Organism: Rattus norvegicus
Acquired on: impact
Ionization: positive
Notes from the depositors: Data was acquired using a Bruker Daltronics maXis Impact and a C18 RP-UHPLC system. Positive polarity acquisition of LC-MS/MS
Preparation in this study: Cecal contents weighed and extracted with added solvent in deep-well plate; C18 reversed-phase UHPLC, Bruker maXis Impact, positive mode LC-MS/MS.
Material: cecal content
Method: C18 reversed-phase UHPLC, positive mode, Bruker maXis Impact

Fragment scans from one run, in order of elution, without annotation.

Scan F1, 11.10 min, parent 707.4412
117.085|4.4
175.123|6.8
380.228|3.9
389.231|5.1
391.211|3.2
409.239|3.8
410.233|5.3
431.260|3.5
438.263|4.1
439.252|5.4
447.267|6.1
467.282|3.4
468.278|5.3
468.774|4.1
496.300|3.3
497.296|4.6
505.308|4.5
526.316|4.1
563.348|5.1
621.386|5.3
681.404|4.2
707.442|100.0

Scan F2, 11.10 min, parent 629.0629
117.085|4.5
175.123|2.8
186.114|2.4
233.163|2.0
331.193|2.4
371.217|2.0
380.223|3.6
389.233|4.9
409.247|3.9
438.264|4.6
438.771|3.7
447.267|7.2
448.271|3.0
467.287|3.3
496.300|2.2
505.308|6.8
525.318|2.0
563.347|4.4
621.385|5.1
622.383|2.7
627.384|2.2
629.061|100.0

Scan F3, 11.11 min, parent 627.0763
117.085|43.7
157.114|25.4
175.125|30.6
186.114|27.4
313.183|35.2
331.195|31.8
351.211|34.8
380.225|36.5
389.231|86.6
409.247|75.7
438.263|46.9
438.769|25.2
447.269|100.0
467.280|34.7
467.790|41.2
496.302|36.5
505.306|82.3
525.324|23.5
563.348|74.9
621.383|55.8
624.051|28.2
624.392|34.9

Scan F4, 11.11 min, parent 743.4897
117.084|77.2
175.124|86.0
186.115|54.6
380.229|60.7
389.230|66.9
409.245|71.0
438.267|92.9
438.767|47.3
447.269|68.4
467.285|100.0
496.305|60.3
505.309|67.9
563.347|79.2
621.389|70.6
679.422|68.9
692.098|88.7
692.434|86.1
721.442|50.0
737.464|76.9
738.465|50.8
740.791|66.0
741.129|91.7

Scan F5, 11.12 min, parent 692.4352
115.069|2.2
117.085|3.4
157.113|2.2
175.123|2.4
190.893|2.3
389.231|4.1
405.224|3.6
409.247|2.4
417.244|2.1
438.267|3.3
446.265|2.3
447.270|4.2
463.261|2.9
475.280|3.0
504.303|2.4
505.306|3.5
533.321|2.2
563.343|3.5
621.386|2.9
637.383|2.6
679.425|3.5
692.434|100.0

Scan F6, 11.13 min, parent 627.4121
117.085|50.8
157.096|31.7
175.123|50.5
186.115|27.2
233.164|34.5
313.181|32.6
351.211|26.9
371.225|26.3
380.226|44.5
389.228|80.5
409.245|70.0
409.750|29.9
438.267|52.3
438.768|34.3
447.269|100.0
467.284|45.9
467.788|31.9
496.303|37.7
505.310|83.4
563.349|74.1
564.351|27.6
621.381|72.7

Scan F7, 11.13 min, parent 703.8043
117.085|60.1
175.123|86.8
186.115|64.7
380.226|100.0
389.231|66.8
409.248|66.5
410.233|52.7
438.268|54.7
439.255|87.1
447.268|69.6
467.288|51.9
468.273|53.3
497.298|63.2
505.308|74.9
526.316|59.5
563.346|59.1
621.384|69.7
623.367|61.4
679.417|74.6
701.431|62.9
701.767|63.7
702.108|56.4

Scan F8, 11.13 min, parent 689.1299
99.076|50.6
117.085|100.0
175.123|56.1
190.892|54.1
389.233|61.5
405.227|48.3
409.247|58.3
417.244|62.2
446.260|41.0
447.270|82.1
463.262|38.7
467.286|44.0
475.280|56.0
475.783|39.4
505.312|57.7
521.308|48.5
563.347|54.8
579.341|55.3
621.387|53.5
637.381|59.1
679.424|45.8
687.425|52.4

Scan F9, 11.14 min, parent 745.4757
117.085|9.6
175.123|8.8
380.226|10.9
389.232|13.2
409.247|15.4
438.267|19.2
438.769|9.5
447.267|13.5
467.286|11.8
496.306|16.0
496.807|8.7
505.308|12.9
525.322|11.7
525.829|9.4
563.345|10.3
621.390|12.0
679.424|9.6
692.102|24.4
692.433|28.2
692.776|15.4
737.464|11.8
745.475|100.0

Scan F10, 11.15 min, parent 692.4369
117.085|3.8
157.113|2.5
175.126|2.7
190.892|2.4
389.234|2.7
405.227|3.6
409.248|3.2
417.244|2.9
438.267|2.9
446.261|3.9
447.272|4.6
453.272|2.6
463.262|2.6
467.289|3.1
475.286|3.0
504.301|2.8
505.308|4.0
533.322|2.6
563.352|3.0
637.385|2.4
679.429|3.4
692.437|100.0

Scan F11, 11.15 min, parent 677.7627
117.086|6.2
175.125|4.2
186.116|2.7
371.222|3.1
389.236|6.8
395.235|3.4
409.251|3.1
419.244|3.1
424.255|2.8
438.268|3.9
447.272|4.8
453.273|5.6
467.288|4.3
477.287|3.3
505.308|4.1
563.346|4.1
593.360|3.2
621.390|5.8
651.399|3.8
675.164|3.8
675.418|3.0
677.762|100.0

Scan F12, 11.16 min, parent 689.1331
99.076|62.4
117.085|100.0
157.114|61.0
175.125|75.7
186.116|53.5
190.894|53.0
389.234|62.6
405.226|51.8
446.265|96.6
447.273|94.2
463.265|71.8
467.287|58.7
475.282|65.9
505.310|87.3
521.302|64.2
563.345|67.6
579.345|54.5
621.386|86.6
637.382|69.0
651.400|53.7
679.430|88.1
687.093|51.6

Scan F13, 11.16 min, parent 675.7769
117.085|70.5
172.101|42.4
175.125|100.0
361.201|40.4
366.213|44.2
389.235|43.6
395.238|43.9
419.242|61.4
424.248|42.4
447.273|52.6
453.269|51.2
477.281|46.7
482.292|41.7
482.799|36.6
505.313|50.8
563.353|42.1
593.358|51.8
621.392|58.1
651.412|36.6
672.760|95.9
673.090|89.8
673.427|81.0

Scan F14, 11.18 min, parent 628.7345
117.086|4.4
175.126|2.9
313.185|2.7
331.197|2.6
371.227|1.9
380.230|3.7
389.236|6.3
409.248|4.3
409.749|2.0
438.268|4.3
447.273|9.2
448.273|2.1
467.289|5.4
467.791|2.4
496.310|2.9
505.311|6.4
525.327|1.9
563.352|5.8
564.353|2.5
621.390|7.7
622.392|2.2
628.733|100.0

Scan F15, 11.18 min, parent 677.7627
117.086|4.3
157.114|3.7
175.126|3.6
389.231|3.9
395.233|5.0
395.735|2.4
409.250|2.7
419.242|2.9
424.255|4.0
438.270|3.6
447.275|5.8
453.272|3.0
467.290|2.4
477.282|2.6
482.295|2.9
496.308|2.5
505.308|4.2
563.353|3.3
593.356|2.7
621.392|5.0
651.401|3.4
677.765|100.0

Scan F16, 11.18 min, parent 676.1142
99.076|42.3
117.086|100.0
157.115|64.7
175.126|58.4
380.232|55.3
389.233|73.2
395.235|58.9
419.245|66.1
424.252|57.5
431.263|42.9
438.267|57.1
447.273|81.3
453.272|52.0
477.279|68.1
482.293|54.8
505.314|82.9
535.324|51.1
540.334|53.0
621.389|53.9
651.403|62.6
672.755|40.9
673.092|58.4

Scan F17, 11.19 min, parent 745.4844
117.086|9.8
175.125|9.9
380.229|10.9
389.234|12.0
409.251|14.3
438.268|12.6
438.772|8.4
447.272|11.1
467.290|15.4
496.309|16.0
496.811|9.5
505.310|8.4
525.329|13.6
554.348|10.2
563.353|9.6
621.391|9.5
692.104|22.2
692.437|27.1
692.773|15.2
737.470|12.5
741.808|13.2
745.481|100.0

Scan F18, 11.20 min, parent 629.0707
117.087|4.3
157.098|2.3
175.126|2.7
186.118|1.9
313.186|3.7
331.193|2.0
351.210|2.5
380.232|3.4
389.236|5.0
409.251|4.3
438.272|4.4
438.773|2.0
447.278|7.0
467.290|4.1
496.310|2.3
505.315|5.7
525.330|2.3
563.353|6.0
564.356|2.0
621.392|5.8
622.396|2.5
629.071|100.0

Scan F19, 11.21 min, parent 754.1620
99.076|62.8
117.086|100.0
133.080|28.3
157.097|29.1
157.115|43.6
175.126|74.2
177.106|35.9
233.165|65.9
380.229|31.5
402.241|32.8
433.261|38.6
438.270|35.9
447.281|33.5
491.289|29.5
505.314|39.2
563.357|44.7
679.430|37.9
737.481|32.2
750.465|31.0
750.804|38.6
751.138|58.3
751.470|46.6

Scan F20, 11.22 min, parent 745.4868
117.087|10.6
389.234|8.3
409.253|18.4
409.754|10.6
438.268|18.8
447.273|10.5
467.290|13.6
496.312|14.4
496.812|9.2
505.316|10.4
525.330|12.4
554.353|7.9
563.348|7.9
621.395|8.3
679.430|8.1
692.105|14.1
692.442|16.8
692.776|10.7
737.472|10.5
741.812|21.4
742.144|9.9
745.485|100.0

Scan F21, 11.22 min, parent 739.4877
115.070|39.4
117.086|88.6
175.127|76.3
186.117|43.6
233.164|44.4
380.232|50.1
409.251|63.7
438.271|100.0
438.771|46.2
447.275|96.3
467.290|70.8
496.312|55.3
505.314|56.8
525.328|61.7
554.354|41.5
563.351|54.3
621.390|57.8
679.432|47.7
736.127|46.3
736.469|79.2
736.801|61.9
737.471|63.7

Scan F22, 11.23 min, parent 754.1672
87.041|29.9
99.076|44.8
115.071|36.3
117.087|100.0
157.117|43.7
175.128|54.5
233.168|50.6
380.232|38.5
409.257|31.5
438.276|36.0
447.278|46.3
454.266|30.2
467.298|38.3
491.301|30.6
505.312|43.5
525.340|31.5
563.355|39.9
679.441|42.7
737.475|42.9
750.812|36.1
751.142|50.0
751.477|42.7

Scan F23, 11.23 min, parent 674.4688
117.087|79.0
157.119|41.4
175.127|58.6
361.207|43.3
380.234|44.6
389.238|72.9
395.239|50.1
419.247|82.2
424.259|59.0
438.274|53.6
447.281|100.0
453.276|59.8
467.292|62.3
477.290|54.9
482.305|54.5
505.320|63.9
511.325|44.4
535.321|50.5
563.358|54.0
593.367|46.4
621.398|73.9
651.405|64.6

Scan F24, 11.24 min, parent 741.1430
99.078|5.9
117.087|14.0
175.128|9.5
186.119|6.0
233.167|7.2
380.234|12.4
389.239|8.8
409.253|13.6
409.755|7.8
438.273|12.9
447.278|11.2
467.295|18.4
496.315|10.4
496.817|7.3
505.315|9.5
525.331|8.1
563.357|8.3
621.398|6.1
679.442|9.5
737.479|11.8
738.480|5.9
741.143|100.0

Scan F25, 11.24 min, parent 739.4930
99.077|44.0
117.088|100.0
157.117|41.9
175.127|92.2
186.118|40.9
233.167|48.9
380.233|76.5
389.240|65.0
409.253|74.9
438.276|93.4
447.278|82.3
467.294|72.1
467.796|43.7
496.312|73.1
505.319|62.6
525.333|75.2
554.352|40.3
563.358|68.6
621.401|62.5
679.435|73.5
736.470|79.2
737.481|99.0

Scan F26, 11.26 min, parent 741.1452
99.077|7.1
117.087|14.0
157.118|6.8
175.128|8.7
186.119|6.1
380.234|8.8
389.242|11.3
409.256|12.8
438.274|14.5
438.777|7.6
447.279|13.5
467.294|12.9
467.797|6.3
496.316|11.0
505.320|10.2
525.337|8.0
563.359|6.9
621.397|11.4
679.439|11.1
737.479|10.8
738.487|6.4
741.146|100.0

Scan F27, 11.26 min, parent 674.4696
99.078|62.5
117.088|100.0
175.127|65.4
361.210|67.7
389.239|96.8
395.240|68.4
409.256|73.3
419.248|83.6
424.261|80.2
438.278|56.1
447.275|81.5
453.280|76.6
477.288|51.9
482.799|59.8
505.317|70.3
511.323|52.9
535.330|52.9
563.353|79.1
593.369|56.6
621.400|84.0
651.404|58.8
670.925|47.7

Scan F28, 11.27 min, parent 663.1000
99.076|3.3
117.088|5.8
157.119|2.7
158.960|4.2
175.128|3.3
373.222|2.5
389.241|3.2
409.253|4.9
433.259|3.3
447.283|5.7
460.284|4.1
460.790|3.3
489.305|3.3
491.304|4.4
505.319|4.2
549.345|2.8
563.355|2.9
621.402|3.9
659.667|5.9
659.933|3.8
660.174|4.7
663.098|100.0

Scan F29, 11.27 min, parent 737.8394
87.042|40.7
99.077|38.3
115.072|38.0
117.087|100.0
157.116|40.6
175.128|69.7
233.169|43.5
380.233|36.5
389.241|36.4
409.260|58.2
438.276|89.8
447.278|89.0
467.298|55.7
467.798|39.8
496.315|53.3
496.812|50.1
505.322|52.9
525.335|40.1
563.358|60.4
621.396|57.5
679.441|63.5
736.131|49.2

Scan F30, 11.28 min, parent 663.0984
117.087|2.9
158.959|3.5
175.127|4.8
375.227|3.3
380.236|2.8
389.238|4.1
402.246|3.3
409.255|3.5
431.267|4.8
433.265|5.2
438.778|2.9
447.282|5.9
489.303|3.5
491.305|2.9
505.319|5.8
563.358|4.9
607.386|3.7
621.397|5.1
659.676|7.0
659.923|4.3
660.167|3.0
663.099|100.0
